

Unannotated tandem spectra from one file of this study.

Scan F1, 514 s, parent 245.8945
61.9879 (100)
245.8947 (74)
199.9018 (44)
116.9285 (9)
99.9257 (4)

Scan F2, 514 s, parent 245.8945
61.9880 (100)
245.8945 (72)
199.9016 (40)
116.9285 (13)

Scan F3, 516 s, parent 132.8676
115.9206 (100)
132.8678 (38)

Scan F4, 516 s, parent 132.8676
115.9207 (100)
132.8679 (77)

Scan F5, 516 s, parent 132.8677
132.8677 (100)

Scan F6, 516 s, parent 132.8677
115.9206 (100)
132.8679 (35)

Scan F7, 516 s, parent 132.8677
115.9205 (100)
132.8677 (74)

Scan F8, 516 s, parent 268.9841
218.9858 (100)
268.9843 (94)

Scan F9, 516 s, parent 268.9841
268.9849 (100)
248.9777 (7)
108.9906 (3)
68.9953 (3)

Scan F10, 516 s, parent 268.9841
268.9845 (100)
248.9775 (5)
68.9953 (3)

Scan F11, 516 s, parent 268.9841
268.9844 (100)
248.9770 (7)
108.9907 (4)

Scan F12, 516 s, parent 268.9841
268.9844 (100)
248.9772 (5)
183.9343 (5)

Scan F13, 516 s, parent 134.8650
134.8650 (100)

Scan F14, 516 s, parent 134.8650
134.8657 (100)
99.9257 (30)
117.9185 (11)

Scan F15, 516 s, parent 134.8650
134.8659 (100)
99.9256 (14)

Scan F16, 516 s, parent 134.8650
134.8656 (100)
99.9256 (18)

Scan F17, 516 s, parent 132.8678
115.9208 (100)
132.8680 (41)

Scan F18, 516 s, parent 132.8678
115.9207 (100)
132.8679 (83)

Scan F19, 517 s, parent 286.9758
115.9207 (100)
116.9284 (44)
134.8945 (26)
146.9658 (26)
144.9233 (22)
99.9258 (17)
112.9856 (17)
243.8990 (17)
116.9209 (12)
100.9336 (10)
136.8915 (8)
183.9341 (8)
245.8945 (7)
113.9262 (5)
117.9286 (5)
132.9234 (4)
132.8677 (4)
229.9007 (3)
119.9468 (3)

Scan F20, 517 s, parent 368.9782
368.9786 (100)
348.9722 (7)
192.9892 (7)
282.9807 (6)
108.9905 (4)
168.9893 (3)
304.9824 (3)
202.9936 (3)
118.9924 (3)

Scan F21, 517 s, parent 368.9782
368.9785 (100)
348.9720 (7)
192.9891 (6)
282.9808 (5)
168.9892 (5)
118.9925 (4)
202.9937 (4)
108.9906 (3)
304.9820 (3)

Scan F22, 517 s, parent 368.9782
368.9785 (100)
348.9727 (7)
192.9892 (6)
282.9806 (5)
168.9893 (4)

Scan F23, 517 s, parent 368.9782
368.9783 (100)
348.9728 (6)
192.9893 (6)
168.9893 (5)
282.9807 (5)

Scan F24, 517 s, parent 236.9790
236.9790 (100)
234.9835 (13)

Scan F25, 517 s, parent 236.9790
236.9789 (100)
199.8510 (6)
136.8916 (5)
216.9894 (4)
170.9874 (3)
192.9893 (2)

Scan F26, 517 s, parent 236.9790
236.9789 (100)
216.9894 (3)
199.8509 (3)
170.9874 (3)
136.8915 (3)

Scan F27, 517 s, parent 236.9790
236.9787 (100)
199.8512 (10)
136.8917 (8)
216.9894 (6)

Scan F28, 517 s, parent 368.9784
368.9789 (100)
192.9894 (7)
348.9725 (7)
282.9810 (5)
108.9906 (4)
168.9893 (3)
304.9825 (3)
202.9938 (3)
118.9925 (3)

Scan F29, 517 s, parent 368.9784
368.9789 (100)
348.9725 (7)
192.9894 (6)
282.9809 (5)
168.9895 (4)
118.9926 (4)
108.9907 (4)
202.9937 (3)
304.9823 (3)

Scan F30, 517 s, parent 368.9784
368.9788 (100)
348.9728 (7)
282.9810 (4)
168.9895 (4)
192.9894 (4)

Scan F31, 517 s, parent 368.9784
368.9784 (100)
348.9726 (6)
192.9889 (6)
282.9807 (5)
168.9890 (5)

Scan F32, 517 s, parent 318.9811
318.9813 (100)
118.9926 (12)
298.9744 (7)
232.9842 (5)
108.9907 (3)
230.9861 (3)
254.9862 (2)
168.9894 (2)

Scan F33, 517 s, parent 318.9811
318.9814 (100)
118.9925 (11)
298.9742 (8)
232.9840 (5)
108.9906 (3)
254.9865 (3)
230.9860 (3)

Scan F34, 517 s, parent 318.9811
318.9811 (100)
118.9926 (10)
298.9737 (8)
232.9841 (4)

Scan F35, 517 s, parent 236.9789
236.9787 (100)
199.8508 (5)
136.8915 (4)
216.9894 (4)
170.9873 (3)

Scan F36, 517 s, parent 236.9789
236.9789 (100)
216.9894 (4)
170.9875 (3)

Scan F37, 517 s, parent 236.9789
236.9787 (100)
199.8510 (10)
136.8915 (7)
216.9896 (6)

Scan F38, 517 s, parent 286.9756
286.9755 (100)
266.9862 (8)
108.9906 (8)
220.9841 (3)

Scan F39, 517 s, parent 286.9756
286.9753 (100)
266.9861 (10)
108.9906 (7)
220.9840 (4)
116.9285 (3)

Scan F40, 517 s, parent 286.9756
286.9747 (100)
266.9858 (16)
116.9285 (9)
108.9906 (8)
